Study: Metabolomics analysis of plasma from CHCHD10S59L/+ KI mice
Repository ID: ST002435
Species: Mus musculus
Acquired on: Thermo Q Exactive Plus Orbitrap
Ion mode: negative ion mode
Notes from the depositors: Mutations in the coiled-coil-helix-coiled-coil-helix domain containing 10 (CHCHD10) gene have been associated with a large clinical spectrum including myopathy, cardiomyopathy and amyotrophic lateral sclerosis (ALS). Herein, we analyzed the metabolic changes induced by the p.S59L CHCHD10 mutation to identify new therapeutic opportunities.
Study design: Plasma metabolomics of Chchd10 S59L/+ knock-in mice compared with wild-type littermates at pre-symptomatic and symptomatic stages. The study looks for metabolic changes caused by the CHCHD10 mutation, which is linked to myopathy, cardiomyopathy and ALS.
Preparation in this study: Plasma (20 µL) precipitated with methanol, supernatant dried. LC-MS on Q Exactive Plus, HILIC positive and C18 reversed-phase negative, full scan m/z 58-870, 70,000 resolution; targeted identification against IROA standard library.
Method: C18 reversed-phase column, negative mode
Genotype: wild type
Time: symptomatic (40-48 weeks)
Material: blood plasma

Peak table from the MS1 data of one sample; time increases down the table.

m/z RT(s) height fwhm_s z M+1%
272.024 439 2.0e5 3 - -
230.057 439 1.7e5 3 - -
203.092 439 3.4e5 4 - -
134.864 439 2.1e5 179 - -
61.987 440 3.2e5 41 - -
132.867 442 3.6e5 125 - -
217.017 443 3.6e5 5 - -
131.070 444 5.5e5 4 1 9
220.119 445 2.0e5 6 - -
118.926 446 2.9e5 7 - -
211.918 446 2.2e5 90 - -
201.889 447 1.9e5 10 - -
170.082 449 1.0e6 4 1 9
252.979 449 2.3e5 6 - -
117.918 450 3.1e5 20 - -
317.092 450 2.1e5 7 - -
246.992 450 3.4e5 6 1 11
119.034 451 3.6e5 7 - -
144.923 451 9.9e5 31 - -
136.871 452 2.9e5 24 - -
118.926 453 2.9e5 2 - -
243.135 453 5.8e5 4 1 12
202.018 453 2.4e5 6 1 10
203.056 453 2.0e5 20 - -
202.108 454 2.7e5 4 1 10
107.049 454 2.6e5 3 1 12
151.039 454 2.2e5 4 - -
181.048 454 5.0e5 24 - -
160.069 454 3.3e5 25 - -
217.017 454 2.0e5 5 - -
118.926 455 2.7e5 3 - -
165.019 457 4.0e5 44 - -
119.034 457 3.3e5 1 - -
331.141 457 2.6e5 6 - -
285.135 457 1.8e5 7 1 17
118.926 457 3.1e5 5 - -
144.044 457 2.5e5 1 - -
247.073 457 2.5e5 5 1 15
328.990 458 2.8e5 4 1 13
240.028 458 1.9e5 4 - -
307.905 458 1.7e5 4 - -
144.045 458 3.0e5 7 - -
271.966 458 1.9e5 3 - -
200.986 459 1.8e5 8 - -
117.918 460 3.1e5 24 - -
119.034 460 3.5e5 7 - -
295.140 461 3.4e5 4 1 15
118.926 461 2.8e5 2 - -
179.071 461 2.7e5 3 1 11
216.124 462 2.8e5 3 1 12
303.060 462 3.2e5 4 1 15
190.050 462 4.9e5 4 - -
146.060 462 2.5e5 4 - -
61.987 464 3.1e5 15 - -
186.113 464 4.5e5 19 - -
155.071 465 2.7e5 4 - -
188.092 465 2.9e5 4 1 11
118.926 465 3.0e5 3 - -
299.198 465 2.3e5 3 1 21
327.073 466 6.5e5 4 1 14
74.023 466 2.3e5 4 - -
260.054 467 7.6e5 4 1 15
119.034 467 3.6e5 3 - -
118.926 467 2.9e5 2 - -
132.867 468 3.8e5 31 - -
244.119 468 2.4e5 9 - -
113.925 469 5.0e5 45 - -
233.103 469 2.9e5 9 - -
118.926 470 3.1e5 5 - -
171.066 470 2.1e5 8 - -
212.093 470 2.8e5 4 - -
258.135 471 8.3e5 4 1 14
412.175 472 3.8e5 3 1 15
226.070 474 3.1e5 4 - -
173.990 474 1.9e5 8 - -
93.033 474 3.4e5 8 - -
174.987 476 1.0e6 9 1 8
290.035 476 1.0e6 4 1 10
226.108 476 4.6e5 3 1 14
240.979 476 4.0e5 10 - -
319.113 477 3.4e5 4 - -
135.044 477 1.1e6 3 1 9
118.926 478 2.9e5 3 - -
241.119 478 9.6e5 3 1 12
61.987 478 2.6e5 3 - -
203.092 479 3.7e5 9 - -
283.083 479 3.2e5 4 1 17
157.011 480 2.1e5 128 - -
223.181 480 7.3e5 64 - -
260.151 480 5.3e5 3 1 16
185.081 481 4.0e5 9 - -
132.074 482 1.9e5 9 - -
213.077 482 2.6e5 9 - -
190.050 482 2.8e5 3 - -
199.058 482 2.3e5 10 - -
233.103 483 3.9e5 5 - -
118.926 483 3.0e5 3 - -
246.135 483 1.9e5 5 - -
250.112 483 3.2e5 4 1 13
355.150 484 1.9e5 3 - -
383.160 484 2.0e5 4 1 15
61.987 485 3.4e5 8 - -
118.926 485 3.1e5 4 - -
266.128 485 2.3e5 5 - -
192.928 485 1.9e5 259 - -
258.135 485 1.0e6 4 1 14
280.144 486 9.8e5 5 1 13
187.051 486 9.3e5 3 1 11
276.157 486 8.6e5 5 - -
149.024 487 4.3e5 7 1 11
226.108 487 1.8e5 4 - -
285.089 487 1.7e5 4 1 25
226.070 487 6.2e5 4 1 10
117.918 487 3.6e5 11 - -
165.055 487 3.1e5 3 1 13
273.128 487 6.6e5 3 - -
231.078 487 1.8e5 3 - -
110.975 488 3.7e5 10 - -
213.005 489 9.2e5 9 1 11
118.926 489 2.7e5 2 - -
279.990 490 5.4e5 9 - -
213.998 490 4.8e5 9 - -
249.088 490 3.5e5 3 1 11
361.118 491 2.2e5 4 - -
260.151 491 2.9e5 3 1 15
215.092 491 2.8e5 9 - -
96.959 492 6.4e5 39 - -
118.926 492 3.2e5 6 - -
287.125 492 3.1e5 4 1 12
255.088 494 5.4e5 5 1 13
339.167 494 2.9e5 4 1 20
184.097 495 1.7e5 4 - -
164.927 495 3.7e5 159 - -
228.124 495 3.1e5 4 1 12
228.034 496 2.5e5 5 1 13
214.108 497 7.8e5 4 1 9
361.106 497 2.1e5 3 1 17
174.055 498 2.5e5 4 - -
118.926 498 3.0e5 4 - -
257.151 499 3.3e5 3 1 15
175.959 499 1.9e5 89 - -
258.135 499 3.0e5 4 - -
118.926 500 3.0e5 1 - -
177.956 501 2.5e5 136 - -
309.107 502 5.4e5 4 - -
171.066 502 1.7e5 16 - -
198.113 502 9.4e5 3 1 12
172.097 502 9.9e5 3 1 10
398.102 503 3.0e5 4 1 21
228.124 503 2.6e5 3 - -
385.102 503 1.9e5 3 1 26
173.926 504 2.0e5 143 - -
333.183 504 2.0e5 3 1 29
197.043 504 1.9e5 6 - -
245.151 504 2.2e5 3 - -
240.124 505 2.4e5 4 - -
444.215 505 1.8e5 3 - -
185.081 505 2.3e5 16 1 16
118.926 506 3.2e5 8 - -
283.083 506 1.1e6 4 1 14
315.049 506 3.7e5 3 1 14
819.356 507 5.3e5 3 2 49
372.193 507 3.4e5 4 1 24
186.077 507 2.1e5 14 - -
138.019 507 9.1e5 4 1 8
818.855 507 6.0e5 3 1 43
396.124 508 2.6e5 4 1 21
215.092 508 4.0e5 5 - -
113.988 509 2.0e5 90 - -
157.011 509 2.4e5 37 - -
215.103 510 2.6e5 6 1 13
237.086 510 1.9e5 5 1 17
495.120 510 3.2e5 4 1 25
199.061 511 2.6e5 3 - -
135.044 511 1.7e5 6 - -
242.944 511 6.5e5 57 - -
203.092 511 6.2e5 9 1 11
260.054 511 6.0e5 4 1 14
146.960 511 4.5e5 90 - -
248.961 512 3.2e5 38 - -
160.976 512 2.6e5 45 - -
310.932 512 2.3e5 36 - -
245.013 513 2.4e5 5 1 15
130.086 513 4.1e5 3 - -
219.030 513 2.2e5 6 - -
412.118 513 2.2e5 5 1 31
102.956 513 4.2e5 88 - -
240.085 513 3.8e5 4 1 14
118.926 513 3.0e5 3 - -
426.191 513 2.4e5 3 1 23
247.119 514 1.7e5 5 - -
180.972 514 3.4e5 39 - -
243.135 514 1.9e5 4 - -
372.193 514 6.1e5 3 1 22
240.051 514 2.9e5 3 - -
283.130 515 4.3e5 5 1 16
187.097 515 6.2e5 4 - -
158.978 515 3.4e5 89 - -
240.124 516 2.7e5 4 1 18
383.193 516 2.1e5 3 1 22
258.146 516 2.4e5 2 - -
315.042 517 3.3e5 1 - -
384.059 517 2.9e5 2 - -
96.959 517 7.1e5 23 - -
288.146 518 3.0e5 4 - -
257.151 518 2.8e5 2 - -
390.077 518 2.5e5 2 - -
800.388 518 9.4e5 2 - -
61.987 518 9.2e5 3 - -
226.108 518 9.2e5 3 - -
136.891 518 7.3e5 3 - -
302.034 518 6.4e5 3 - -
165.019 518 3.4e5 5 - -
143.126 518 2.9e5 2 - -
126.904 518 2.2e5 1 - -
100.932 518 1.8e5 1 - -
188.035 518 1.1e6 4 - -
307.010 518 8.1e5 3 - -
519.161 518 4.0e5 3 - -
101.023 518 3.4e5 95 - -
82.717 518 2.2e5 1 - -
411.192 519 1.1e6 3 - -
246.069 519 1.0e6 5 - -
114.933 519 9.6e5 148 - -
666.290 519 5.8e5 2 - -
118.926 519 5.6e5 4 - -
132.922 519 5.5e5 46 - -
326.032 519 5.3e5 5 - -
399.118 519 4.7e5 3 - -
119.034 519 4.7e5 116 - -
504.179 519 3.7e5 3 - -
613.267 519 1.1e6 3 1 57
169.086 519 1.0e6 3 - -
117.018 519 6.5e5 1 - -
123.080 519 5.3e5 3 - -
186.444 519 5.2e5 3 - -
475.160 519 4.4e5 3 - -
186.314 519 4.1e5 3 - -
479.178 519 4.1e5 4 - -
345.110 519 3.7e5 3 - -
58.004 519 3.6e5 2 - -
681.255 519 3.4e5 3 - -
185.785 519 3.1e5 4 - -
518.157 519 1.1e6 4 - -
288.044 519 5.7e5 2 - -
232.119 519 4.7e5 4 - -
323.976 519 3.9e5 5 - -
271.131 519 3.8e5 4 - -
441.210 519 3.4e5 3 - -
508.129 519 2.8e5 3 - -
110.975 519 2.5e5 2 - -
807.405 519 2.4e5 2 - -
189.120 519 9.3e5 4 - -
288.038 519 7.6e5 3 - -
531.192 519 5.3e5 5 - -
217.072 519 5.2e5 6 - -
458.191 519 4.9e5 4 - -
672.308 519 4.5e5 4 - -
71.012 519 3.0e5 2 - -
271.091 519 2.7e5 5 - -
255.099 519 2.1e5 4 - -
616.276 520 6.2e5 3 - -
453.176 520 4.3e5 4 - -
165.055 520 5.7e5 10 - -
599.306 520 4.0e5 3 - -
405.144 520 2.9e5 2 - -
121.028 520 2.2e5 8 - -
604.320 520 8.5e5 4 - -
167.032 520 4.5e5 13 - -
160.040 520 2.6e5 3 - -
58.004 520 2.4e5 2 - -
472.152 520 9.9e5 4 1 41
270.067 520 9.0e5 4 - -
363.063 520 8.4e5 5 - -
180.066 520 6.7e5 3 - -
321.978 520 6.0e5 5 - -
390.077 520 5.5e5 3 - -
131.070 520 3.0e5 9 - -
525.175 521 4.7e5 4 - -
319.981 521 4.7e5 5 - -
276.084 521 2.6e5 2 - -
377.042 521 9.4e5 5 - -
312.060 521 2.9e5 3 - -
300.094 521 1.9e5 1 - -
113.023 521 2.8e5 19 - -
276.092 522 5.3e5 4 - -
384.059 522 4.8e5 4 - -
101.023 522 3.2e5 26 - -
315.042 522 3.1e5 3 - -
243.135 522 1.7e5 3 - -
223.181 523 5.5e5 13 - -
275.024 523 4.2e5 5 - -
227.092 523 5.5e5 7 1 12
153.055 523 1.9e5 4 - -
253.029 524 6.7e5 5 - -
601.198 524 4.6e5 3 2 55
117.918 524 6.0e5 5 - -
260.151 524 2.8e5 5 - -
168.836 524 2.0e5 10 - -
136.871 524 1.9e5 11 - -
158.978 524 3.7e5 9 - -
298.128 524 2.6e5 3 - -
240.124 525 8.8e5 3 1 11
302.071 525 6.6e5 4 1 13
103.919 525 6.5e5 20 - -
220.061 525 4.6e5 3 1 17
159.056 525 2.7e5 3 - -
239.903 525 2.5e5 56 - -
170.833 525 2.4e5 10 - -
134.864 525 2.4e5 20 - -
243.124 525 1.9e5 4 - -
145.923 525 1.8e5 54 - -
138.019 525 1.7e5 5 - -
224.106 525 6.2e5 3 1 11
118.926 525 3.7e5 4 - -
170.118 525 2.9e5 5 - -
123.080 525 2.2e5 3 - -
231.087 525 2.0e5 5 - -
132.081 525 2.1e5 3 - -
333.120 525 3.6e5 4 - -
225.897 525 2.8e5 9 - -
132.048 525 2.3e5 9 - -
134.874 525 1.7e5 5 - -
113.925 526 1.1e6 52 - -
132.922 526 6.1e5 53 - -
132.867 526 3.9e5 69 - -
211.918 526 3.2e5 7 - -
233.931 526 1.7e5 33 - -
196.010 526 1.1e6 6 - -
177.956 526 3.1e5 13 - -
178.977 526 1.8e5 10 - -
201.889 527 1.8e5 6 - -
287.114 527 2.9e5 4 1 16
198.936 527 2.2e5 11 - -
454.239 527 2.1e5 3 1 30
180.015 527 1.8e5 10 - -
494.178 527 1.7e5 3 - -
266.995 529 3.7e5 5 1 13
372.193 529 8.2e5 4 1 24
258.146 529 3.8e5 3 1 15
315.107 529 2.3e5 4 - -
265.031 529 1.7e5 5 - -
120.044 529 5.7e5 4 1 9
116.049 529 4.8e5 9 - -
313.152 529 4.2e5 5 1 13
196.134 529 3.2e5 3 1 11
232.023 529 2.7e5 4 - -
101.060 529 2.2e5 16 - -
259.014 529 3.0e5 6 - -
215.092 529 2.4e5 4 - -
252.086 530 5.9e5 5 1 11
248.117 530 2.4e5 4 - -
313.081 530 1.9e5 3 - -
188.035 530 4.7e5 6 1 12
173.925 530 1.7e5 11 - -
294.096 530 3.1e5 4 1 18
117.918 531 4.4e5 3 - -
218.046 531 1.8e5 3 - -
201.113 531 1.1e6 3 1 10
174.055 531 3.3e5 4 - -
274.070 531 2.0e5 4 - -
190.050 531 3.3e5 4 1 11
427.219 532 1.7e5 3 - -
310.134 532 3.5e5 5 - -
244.119 532 3.5e5 5 1 14
456.201 532 2.7e5 4 1 28
211.097 532 1.9e5 6 - -
301.130 532 1.7e5 11 - -
488.227 533 5.1e5 4 1 24
278.107 533 3.0e5 4 - -
269.103 533 1.8e5 5 - -
207.066 533 6.0e5 6 - -
334.982 534 1.8e5 6 - -
273.008 534 3.2e5 8 - -
385.992 534 2.1e5 6 - -
391.136 534 9.9e5 4 1 17
211.038 534 7.1e5 5 1 9
129.091 534 4.9e5 5 - -
331.039 534 4.9e5 6 - -
304.026 534 4.5e5 5 - -
400.083 534 3.8e5 4 - -
109.065 534 3.7e5 6 - -
413.118 534 3.6e5 4 1 18
118.926 534 3.6e5 5 - -
253.023 534 3.1e5 5 - -
256.119 534 2.9e5 4 - -
407.100 534 2.8e5 4 1 18
231.040 534 2.2e5 5 - -
160.039 534 2.0e5 3 - -
318.005 535 8.4e5 6 - -
381.108 535 2.2e5 3 - -
122.024 535 1.7e5 7 - -
385.118 535 3.7e5 4 - -
294.989 535 2.9e5 6 1 15
275.008 535 1.9e5 6 - -
117.918 535 4.9e5 3 - -
279.026 535 1.9e5 5 - -
290.010 535 2.7e5 6 - -
393.010 535 1.9e5 7 - -
325.022 536 5.6e5 6 - -
